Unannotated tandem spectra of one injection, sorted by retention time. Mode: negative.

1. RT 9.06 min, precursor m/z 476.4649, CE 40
52.9188 : 4
52.9221 : 2
78.9579 : 100
96.9685 : 7
140.0104 : 3
152.9949 : 23
171.0056 : 29
196.0376 : 5
214.0479 : 1
279.1968 : 1
279.2330 : 50
300.9935 : 4
402.2431 : 2

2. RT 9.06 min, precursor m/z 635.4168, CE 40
62.5072 : 47
67.7881 : 25
107.4434 : 19
129.4619 : 20
166.6486 : 22
300.9717 : 100
301.0138 : 40
349.3471 : 25

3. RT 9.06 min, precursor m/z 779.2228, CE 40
60.9550 : 39
181.9842 : 44
300.9525 : 58
301.0065 : 100
409.3485 : 43

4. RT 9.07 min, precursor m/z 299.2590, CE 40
94.9246 : 4
149.0097 : 5
150.9883 : 16
152.9686 : 6
190.9935 : 6
202.9944 : 4
208.9788 : 6
211.0016 : 5
238.9963 : 6
253.2554 : 5
266.9635 : 12
278.9903 : 11
282.9948 : 50
299.2628 : 100

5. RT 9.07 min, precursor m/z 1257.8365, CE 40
214.1918 : 100
214.2179 : 54
279.2325 : 39
279.3284 : 11
301.0070 : 19
476.2789 : 65
792.8688 : 11

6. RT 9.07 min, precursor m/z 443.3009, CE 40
102.9558 : 62
103.0017 : 3
112.9846 : 16
163.0606 : 4
170.9449 : 10
238.9316 : 30
279.2331 : 100
300.9981 : 35
306.9215 : 6

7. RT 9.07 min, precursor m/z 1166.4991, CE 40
109.0374 : 25
112.9848 : 45
182.0181 : 22
185.9251 : 23
300.9829 : 100
850.9818 : 25
1042.8302 : 24

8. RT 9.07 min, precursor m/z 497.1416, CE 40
89.0239 : 9
96.9589 : 32
157.0130 : 11
213.7848 : 32
213.8226 : 10
293.1796 : 100
293.7271 : 4
300.9634 : 6
314.0858 : 4
361.1677 : 23

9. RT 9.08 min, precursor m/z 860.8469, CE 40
108.9600 : 27
143.1855 : 21
192.9127 : 23
300.9813 : 100
516.8066 : 28
545.1193 : 24
813.6155 : 27

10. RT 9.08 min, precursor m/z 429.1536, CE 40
89.0232 : 18
96.9590 : 34
97.0317 : 4
157.0130 : 17
219.0206 : 4
293.1794 : 100
300.9957 : 29
361.1667 : 18

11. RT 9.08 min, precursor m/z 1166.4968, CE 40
105.0214 : 7
111.0734 : 7
112.9663 : 8
112.9855 : 9
166.9178 : 8
300.9912 : 100

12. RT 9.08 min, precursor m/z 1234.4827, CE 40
112.9839 : 70
194.9710 : 34
300.9668 : 60
301.0075 : 100
843.7175 : 35

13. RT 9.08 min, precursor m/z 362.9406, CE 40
96.9590 : 43
98.9556 : 13
114.9877 : 20
130.9827 : 48
158.9776 : 100
215.0447 : 12
215.0841 : 14
226.9659 : 44
293.1832 : 8
294.1824 : 65
295.1778 : 40
295.2261 : 36
302.9890 : 6
322.9947 : 5

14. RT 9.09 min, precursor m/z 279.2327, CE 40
215.7544 : 1
215.7782 : 2
279.2328 : 100

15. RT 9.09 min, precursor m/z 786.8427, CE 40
113.8914 : 7
148.0168 : 10
214.9261 : 100
271.2530 : 10
301.0027 : 22
340.1690 : 8
344.0450 : 8
660.4756 : 8
676.8875 : 9

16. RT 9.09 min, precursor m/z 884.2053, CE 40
145.0134 : 11
214.8372 : 36
214.8637 : 100
271.1457 : 11
276.2189 : 11
299.7299 : 11
300.9825 : 35
336.1736 : 12
413.1111 : 11

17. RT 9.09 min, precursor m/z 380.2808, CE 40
74.0236 : 98
76.9092 : 8
146.9620 : 30
147.9650 : 15
150.0092 : 8
174.9555 : 56
175.9586 : 48
176.9628 : 11
243.9492 : 18
290.2533 : 8
300.9935 : 57
318.2490 : 25
336.2543 : 77
380.2817 : 100

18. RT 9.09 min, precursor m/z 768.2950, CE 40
78.9577 : 14
112.9852 : 2
168.0435 : 3
224.0709 : 3
230.0462 : 2
279.2330 : 100
280.2365 : 44
281.2484 : 62
300.9903 : 14
402.9712 : 2
504.3124 : 2
506.3322 : 2
513.5713 : 2
710.2234 : 5

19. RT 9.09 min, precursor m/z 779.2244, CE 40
177.9940 : 15
294.1714 : 16
301.0044 : 100
587.5496 : 19
603.3662 : 16
710.3354 : 31

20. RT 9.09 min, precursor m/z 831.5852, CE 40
62.5209 : 23
63.2054 : 23
84.8071 : 24
90.8926 : 23
221.6100 : 38
221.6313 : 52
221.6511 : 26
260.6920 : 26
300.9958 : 100

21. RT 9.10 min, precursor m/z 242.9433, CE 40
92.9944 : 1
118.9651 : 16
146.9602 : 73
160.9761 : 4
174.9554 : 100
202.9931 : 1
223.0010 : 1

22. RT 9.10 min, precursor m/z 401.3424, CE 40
81.0334 : 1
112.9847 : 4
122.0366 : 1
129.9759 : 1
297.0311 : 1
300.9905 : 2
340.9846 : 1
359.3332 : 4
380.9884 : 1
383.9172 : 1
401.3429 : 100

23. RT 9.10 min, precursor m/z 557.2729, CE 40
78.9585 : 36
99.0945 : 8
148.9453 : 8
148.9562 : 41
152.9953 : 48
186.9910 : 11
216.9465 : 17
233.1766 : 10
241.0144 : 12
241.2169 : 48
284.9344 : 16
300.9849 : 50
352.9235 : 17
557.2728 : 100

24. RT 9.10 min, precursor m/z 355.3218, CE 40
66.0112 : 3
190.9903 : 4
217.8950 : 26
218.9838 : 6
266.9848 : 4
294.9854 : 4
300.9867 : 6
309.3160 : 45
314.9877 : 5
344.7649 : 4
355.3225 : 100

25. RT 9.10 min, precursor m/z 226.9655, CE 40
86.9934 : 7
102.9885 : 10
114.9877 : 16
130.9826 : 75
140.9958 : 5
142.9933 : 6
152.9960 : 4
158.9777 : 100
162.9999 : 7
178.9940 : 9
181.0726 : 6
187.0014 : 4
206.9900 : 6
210.9746 : 5

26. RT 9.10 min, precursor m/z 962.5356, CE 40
103.9490 : 6
112.9843 : 36
174.8355 : 6
214.1689 : 100
301.0070 : 22
396.7870 : 7

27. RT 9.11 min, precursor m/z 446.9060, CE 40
118.9668 : 4
130.9671 : 2
146.9603 : 46
160.9787 : 1
174.9306 : 2
174.9554 : 100
174.9820 : 1
214.1151 : 13
214.1413 : 8
214.1599 : 2
225.0098 : 2
242.9433 : 48
301.0095 : 3
310.9375 : 6

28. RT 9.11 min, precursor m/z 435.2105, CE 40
78.9584 : 2
80.1064 : 1
152.9965 : 2
167.0872 : 13
205.1588 : 5
213.9978 : 1
214.1989 : 16
300.9979 : 4
415.0038 : 1
419.1799 : 6
435.2100 : 100

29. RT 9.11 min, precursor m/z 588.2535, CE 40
67.9104 : 9
78.9583 : 12
101.9281 : 9
112.9843 : 57
121.8573 : 9
130.9891 : 10
248.9634 : 16
255.2328 : 100
300.9673 : 20
301.0070 : 22
316.9532 : 12
452.2765 : 57
520.2697 : 32

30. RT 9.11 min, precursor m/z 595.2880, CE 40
50.0731 : 7
78.9579 : 36
112.9850 : 7
152.9949 : 53
200.0891 : 7
216.1895 : 58
223.0026 : 9
224.8268 : 7
241.0149 : 20
279.2334 : 36
300.9836 : 15
408.1047 : 8
588.8771 : 7
595.2900 : 100

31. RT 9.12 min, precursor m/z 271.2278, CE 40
59.0126 : 64
76.0107 : 2
153.8520 : 2
187.0020 : 2
202.9936 : 3
204.9902 : 4
223.0017 : 3
225.2239 : 2
250.9940 : 4
271.2280 : 100

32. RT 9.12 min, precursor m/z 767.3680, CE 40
78.9579 : 15
168.0444 : 4
268.1931 : 2
279.2014 : 4
279.2329 : 100
280.2032 : 2
280.2364 : 71
300.9901 : 12
326.3493 : 2
487.3142 : 2
505.3237 : 3
631.9078 : 2
709.8663 : 4
736.4296 : 2

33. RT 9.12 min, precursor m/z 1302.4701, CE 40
112.9844 : 44
147.0394 : 20
178.8104 : 20
300.9187 : 26
300.9787 : 100
301.0367 : 45
714.1105 : 31

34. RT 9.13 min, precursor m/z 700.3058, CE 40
67.9370 : 11
102.0324 : 12
112.9854 : 25
214.0545 : 92
214.0813 : 100
300.9918 : 58

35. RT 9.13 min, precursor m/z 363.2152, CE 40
102.9883 : 6
114.9876 : 19
130.9825 : 42
141.1286 : 6
158.9779 : 100
226.9661 : 36
249.2257 : 7
295.1827 : 13
295.2279 : 100
300.9711 : 14
301.0148 : 9
302.9917 : 6
345.2458 : 6
363.2162 : 11

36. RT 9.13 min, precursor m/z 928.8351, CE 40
188.9326 : 23
194.8844 : 22
261.3124 : 27
300.9477 : 26
301.0016 : 100
559.0442 : 23
747.8345 : 25
785.0124 : 24
904.5299 : 31

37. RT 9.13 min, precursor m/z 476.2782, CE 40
52.9192 : 4
78.9579 : 68
96.9685 : 7
140.0117 : 2
152.9949 : 16
171.0057 : 19
196.0374 : 3
214.0505 : 1
214.8730 : 9
279.2011 : 1
279.2330 : 27
301.0068 : 1
402.2467 : 2
476.2785 : 100

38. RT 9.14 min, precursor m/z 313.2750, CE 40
74.9900 : 1
91.0208 : 4
146.9616 : 1
174.9578 : 1
252.9935 : 2
264.9905 : 1
267.2736 : 2
272.9980 : 2
292.9918 : 1
295.2668 : 2
300.9723 : 3
301.0154 : 2
311.2649 : 1
313.2747 : 100

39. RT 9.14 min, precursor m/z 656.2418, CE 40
112.8390 : 11
112.9854 : 31
255.2367 : 44
300.9887 : 100
460.4573 : 16
479.8174 : 14
583.3354 : 13

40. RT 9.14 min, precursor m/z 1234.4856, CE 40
87.9198 : 7
96.0739 : 7
112.9844 : 16
214.8439 : 100
248.9619 : 10
255.2323 : 13
301.0022 : 25
385.2849 : 8
528.2961 : 8
1127.0764 : 8

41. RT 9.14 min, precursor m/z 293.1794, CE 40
89.0232 : 2
96.9590 : 65
157.0110 : 1
293.1794 : 100

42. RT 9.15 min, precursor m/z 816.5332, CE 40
63.9429 : 16
134.8298 : 16
155.1972 : 16
158.0424 : 17
158.9600 : 16
300.9644 : 48
301.0082 : 100
432.5277 : 19
710.6487 : 29
710.7809 : 21

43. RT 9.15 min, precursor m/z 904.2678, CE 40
112.9860 : 28
143.8615 : 23
300.9826 : 100
301.0443 : 27
487.0385 : 26
710.5361 : 26

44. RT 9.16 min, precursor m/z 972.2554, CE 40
85.9791 : 42
112.9853 : 69
238.1375 : 42
256.8458 : 41
300.9686 : 87
301.0097 : 100
770.9136 : 42
801.2562 : 44

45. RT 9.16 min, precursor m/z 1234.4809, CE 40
112.9840 : 29
158.9505 : 21
254.8986 : 14
255.2322 : 21
300.9725 : 100
301.0159 : 49
645.2120 : 16
690.1534 : 15
708.8491 : 15
711.6476 : 39

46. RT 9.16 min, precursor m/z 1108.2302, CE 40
83.0955 : 44
112.9855 : 74
128.0470 : 54
140.1683 : 48
159.9130 : 45
300.9713 : 69
301.0110 : 100

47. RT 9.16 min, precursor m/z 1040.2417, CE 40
112.9852 : 28
165.9056 : 20
285.7047 : 18
291.1743 : 18
300.9911 : 100
518.1274 : 20
711.1047 : 20

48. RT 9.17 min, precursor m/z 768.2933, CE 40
58.9815 : 2
78.9578 : 16
111.9903 : 3
112.9848 : 12
168.0440 : 7
224.0715 : 4
279.2331 : 100
280.2367 : 47
281.2487 : 50
300.9764 : 12

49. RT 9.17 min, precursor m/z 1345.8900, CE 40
160.8754 : 12
279.2329 : 100
300.9948 : 96
500.3107 : 15
504.3094 : 68
702.5476 : 14
709.8148 : 35
766.5366 : 59
1093.9039 : 15
1145.1664 : 14

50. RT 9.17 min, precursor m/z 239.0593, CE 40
74.9902 : 4
91.0207 : 7
102.9556 : 39
112.9855 : 3
149.0105 : 2
154.9941 : 1
171.0061 : 2
178.9934 : 2
190.9941 : 2
199.0012 : 2
218.9895 : 4
223.0047 : 5
223.0278 : 100
239.0614 : 2

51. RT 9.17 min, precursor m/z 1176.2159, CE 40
112.9853 : 7
213.9898 : 100
233.7324 : 6
301.0030 : 19
322.2469 : 6
513.8007 : 6
514.3663 : 7
833.3347 : 6
952.1821 : 7

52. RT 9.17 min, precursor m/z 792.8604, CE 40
60.0164 : 7
167.9078 : 8
214.9870 : 14
215.0124 : 100
301.0015 : 29

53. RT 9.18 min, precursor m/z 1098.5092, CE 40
78.4400 : 20
84.7874 : 23
112.9847 : 21
120.7192 : 22
148.3833 : 19
300.9802 : 100
710.9597 : 32

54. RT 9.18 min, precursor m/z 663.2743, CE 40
66.0158 : 12
152.9955 : 14
214.9375 : 100
214.9638 : 39
264.0988 : 12
279.2348 : 11
300.9990 : 38
436.8933 : 12
455.7350 : 12
595.3023 : 34

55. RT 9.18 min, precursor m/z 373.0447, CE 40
74.9902 : 9
91.0217 : 10
146.9621 : 10
174.9571 : 14
208.9790 : 27
225.0070 : 45
228.9914 : 10
249.0004 : 10
300.9887 : 49
304.9191 : 12
340.9861 : 9
352.9898 : 12
357.0143 : 100
358.9973 : 13

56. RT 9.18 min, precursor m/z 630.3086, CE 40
50.7240 : 9
62.4830 : 23
62.5019 : 9
64.3616 : 9
110.9746 : 100
300.9958 : 60
313.9569 : 9
329.4925 : 8

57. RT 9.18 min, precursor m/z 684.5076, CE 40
59.0130 : 45
66.0589 : 28
89.0235 : 30
300.9916 : 100
506.7923 : 29
684.5117 : 40

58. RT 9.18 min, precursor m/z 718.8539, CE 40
54.0743 : 15
167.1113 : 19
300.9669 : 44
301.0082 : 100
377.3860 : 21
397.6899 : 20
657.3583 : 21
710.0294 : 53

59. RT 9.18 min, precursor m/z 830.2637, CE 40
68.9082 : 11
78.9583 : 17
213.7599 : 100
213.7918 : 18
213.8263 : 11
214.0055 : 12
232.8995 : 15
279.2330 : 85
280.2374 : 65
281.2471 : 82
282.2561 : 45
300.9745 : 52
465.3541 : 14
769.5522 : 17

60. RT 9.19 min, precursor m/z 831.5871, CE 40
274.0135 : 18
301.0040 : 100
360.2096 : 16
422.8101 : 16
559.9722 : 21
596.8954 : 16
616.9243 : 18
668.6678 : 18
710.8167 : 24
710.9427 : 32

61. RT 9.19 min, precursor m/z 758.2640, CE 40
233.2041 : 23
270.8410 : 23
292.0626 : 21
300.9622 : 41
301.0047 : 100
711.4780 : 33
711.5997 : 45
731.2989 : 21
752.9858 : 25

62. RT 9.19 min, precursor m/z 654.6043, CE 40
56.9843 : 12
69.0239 : 14
99.9441 : 14
250.0532 : 16
300.9789 : 81
309.3210 : 32
417.0162 : 13
654.6059 : 100

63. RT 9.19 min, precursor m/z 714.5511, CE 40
59.0132 : 5
78.9579 : 14
89.0239 : 2
140.0127 : 6
152.9970 : 7
196.0390 : 3
255.2052 : 4
255.2330 : 86
279.2011 : 4
279.2330 : 100
300.9924 : 7
458.2766 : 3
534.5043 : 3
567.6009 : 2

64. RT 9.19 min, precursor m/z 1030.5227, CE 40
112.9853 : 40
198.9599 : 19
300.7064 : 24
300.9659 : 75
301.0104 : 100
710.3948 : 48
710.5148 : 22
856.7386 : 23

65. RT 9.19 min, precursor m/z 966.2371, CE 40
100.8501 : 9
186.8929 : 10
276.2566 : 11
300.9570 : 10
300.9882 : 100
334.1977 : 10
484.7369 : 10
558.9078 : 12
685.8718 : 9
711.3165 : 19
711.4537 : 26

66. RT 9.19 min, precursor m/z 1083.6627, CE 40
78.9584 : 11
224.0708 : 8
240.1119 : 7
279.2325 : 100
300.9815 : 66
301.0236 : 10
305.7455 : 7
427.8123 : 6
484.6850 : 7
497.5136 : 7
504.3105 : 99
564.3332 : 13
712.1119 : 10
712.2545 : 15

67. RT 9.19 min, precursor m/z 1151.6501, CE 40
112.9845 : 100
279.2353 : 15
300.9626 : 18
301.0054 : 64
392.8849 : 7
504.3152 : 9
713.1573 : 15
739.3083 : 8

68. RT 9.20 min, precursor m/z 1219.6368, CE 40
112.9844 : 100
164.9937 : 4
180.9713 : 20
259.7308 : 5
279.2331 : 8
287.9741 : 5
300.9819 : 55
381.2940 : 6
504.3040 : 8
714.1295 : 17
779.2821 : 6
836.5775 : 5
1073.4067 : 5

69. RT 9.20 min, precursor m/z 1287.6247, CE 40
105.8458 : 8
112.9846 : 90
159.0286 : 7
180.9716 : 21
248.9604 : 29
300.9879 : 100
715.2180 : 25

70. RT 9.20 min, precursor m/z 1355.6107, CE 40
112.9845 : 84
173.0833 : 12
180.9719 : 19
248.9603 : 51
283.1036 : 11
300.9735 : 100
301.0177 : 52
316.9504 : 19
365.7210 : 15
716.1631 : 38
1137.5968 : 13

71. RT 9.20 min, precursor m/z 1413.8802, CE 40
109.1186 : 6
112.9840 : 20
202.8916 : 7
300.9574 : 8
300.9878 : 100
313.0303 : 7
587.5311 : 7
716.4672 : 22

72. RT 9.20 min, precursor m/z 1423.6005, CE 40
112.9842 : 98
248.9597 : 55
300.9945 : 100
302.7613 : 26
461.3090 : 25
467.3051 : 21
913.4816 : 25

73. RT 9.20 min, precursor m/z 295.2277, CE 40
96.9592 : 4
98.9557 : 13
114.9884 : 5
130.9826 : 19
141.1284 : 6
155.1454 : 5
158.9776 : 36
226.9701 : 6
226.9940 : 4
249.2251 : 5
255.0110 : 4
266.9905 : 4
274.9974 : 8
295.2278 : 100

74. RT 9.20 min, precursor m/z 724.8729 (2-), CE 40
112.9842 : 17
152.9944 : 36
216.0780 : 29
216.1036 : 100
265.2175 : 55
265.8895 : 16
279.2336 : 83
300.9886 : 37
394.9416 : 11
751.2277 : 15

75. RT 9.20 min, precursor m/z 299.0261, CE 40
79.9566 : 4
149.0101 : 4
150.9878 : 27
152.9694 : 5
208.9790 : 8
214.1494 : 8
214.1756 : 21
218.9905 : 2
238.9946 : 4
266.9622 : 17
268.9485 : 3
278.9920 : 8
282.9950 : 61
299.0256 : 100

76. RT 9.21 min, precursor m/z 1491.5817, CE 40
112.9836 : 23
248.9591 : 19
249.9376 : 10
300.9900 : 100
337.9833 : 10
710.7145 : 20
710.8564 : 20

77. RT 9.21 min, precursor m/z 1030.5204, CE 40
76.0982 : 22
77.0112 : 19
83.9725 : 19
112.9847 : 18
158.9124 : 18
211.0402 : 19
300.9696 : 100
301.0132 : 95
328.6538 : 20
348.3913 : 22
681.0883 : 21
710.6966 : 48

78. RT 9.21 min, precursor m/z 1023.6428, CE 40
107.9154 : 7
118.0306 : 8
279.2321 : 45
300.9970 : 100
504.3096 : 42
717.1230 : 29
755.6453 : 10

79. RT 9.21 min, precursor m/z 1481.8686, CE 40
105.0539 : 9
112.9837 : 39
191.8480 : 10
215.2428 : 100
215.2683 : 15
300.9907 : 32
373.0424 : 12
429.7447 : 12
436.0661 : 11
495.5009 : 10
500.0713 : 10
603.9712 : 10

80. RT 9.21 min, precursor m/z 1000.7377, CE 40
78.9582 : 15
109.0926 : 7
159.0796 : 8
175.9817 : 7
279.2328 : 100
300.9767 : 62
301.0200 : 20
650.9620 : 9
713.0161 : 26
730.6569 : 7
737.3714 : 8
803.1786 : 9
971.5377 : 9
1000.7382 : 69

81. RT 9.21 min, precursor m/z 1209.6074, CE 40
147.8211 : 21
218.0110 : 100
230.9446 : 23
300.9966 : 43
648.2584 : 22
1010.4545 : 24
1016.9526 : 26
1131.8383 : 24
1187.2528 : 22

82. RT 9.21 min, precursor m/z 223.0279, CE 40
74.9896 : 9
93.0003 : 2
149.0087 : 8
182.9890 : 1
202.9931 : 1
206.9966 : 4
217.9547 : 1
223.0281 : 100

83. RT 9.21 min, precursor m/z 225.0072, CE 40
74.9896 : 12
76.9871 : 3
78.9578 : 5
89.0239 : 3
93.0009 : 4
149.0101 : 3
150.9874 : 5
151.0051 : 5
157.0121 : 2
185.0043 : 2
204.9896 : 7
208.9544 : 3
208.9757 : 90
225.0091 : 100

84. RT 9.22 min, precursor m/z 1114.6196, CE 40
152.9968 : 13
248.9190 : 14
300.9760 : 100
301.0172 : 36
595.2962 : 28
710.3771 : 31
746.3300 : 14

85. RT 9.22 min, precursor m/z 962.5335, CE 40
71.8867 : 31
85.9947 : 27
112.9854 : 34
115.1563 : 25
143.9198 : 27
231.7686 : 26
300.9727 : 100
907.2908 : 28

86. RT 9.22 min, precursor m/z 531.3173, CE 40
86.0315 : 16
140.0506 : 19
227.1359 : 22
279.2348 : 38
300.9983 : 100
531.3240 : 58

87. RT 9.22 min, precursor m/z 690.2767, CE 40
102.9560 : 72
171.9302 : 64
238.8938 : 60
300.9688 : 59
301.0074 : 100
477.1851 : 58
604.1008 : 62

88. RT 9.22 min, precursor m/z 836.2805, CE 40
112.9860 : 49
202.8979 : 15
215.8235 : 55
215.8497 : 100
300.9764 : 30
588.8461 : 15
592.6341 : 19
660.8940 : 17

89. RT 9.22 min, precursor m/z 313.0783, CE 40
74.9896 : 22
91.0209 : 100
93.0000 : 8
216.9915 : 3
234.1037 : 2
244.9859 : 2
252.9919 : 4
272.9991 : 6
292.9880 : 3
297.0502 : 3
300.9666 : 8
301.0111 : 10

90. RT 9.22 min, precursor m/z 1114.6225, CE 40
79.1104 : 10
92.9782 : 10
94.9960 : 10
152.9955 : 12
159.1985 : 12
216.1306 : 100
239.8329 : 11
279.2364 : 14
300.9959 : 24
337.6764 : 11
595.2942 : 38
658.0284 : 12
835.4203 : 13
873.1604 : 12

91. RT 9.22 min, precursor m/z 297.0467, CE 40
149.0088 : 51
205.9150 : 4
226.9946 : 3
228.9684 : 4
228.9924 : 9
256.9878 : 9
264.9843 : 23
276.9953 : 10
281.0200 : 10
297.0473 : 100

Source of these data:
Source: Triticum aestivum
Acquired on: Thermo Q Exactive HF-X Orbitrap
Study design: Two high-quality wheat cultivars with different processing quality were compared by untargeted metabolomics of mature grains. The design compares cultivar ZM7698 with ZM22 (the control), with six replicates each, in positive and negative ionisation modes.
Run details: extract: 80% methanol; material: grain; method: negative polarity, C18; strain: Zhengmai 7698; sample source: wheat grains
Study: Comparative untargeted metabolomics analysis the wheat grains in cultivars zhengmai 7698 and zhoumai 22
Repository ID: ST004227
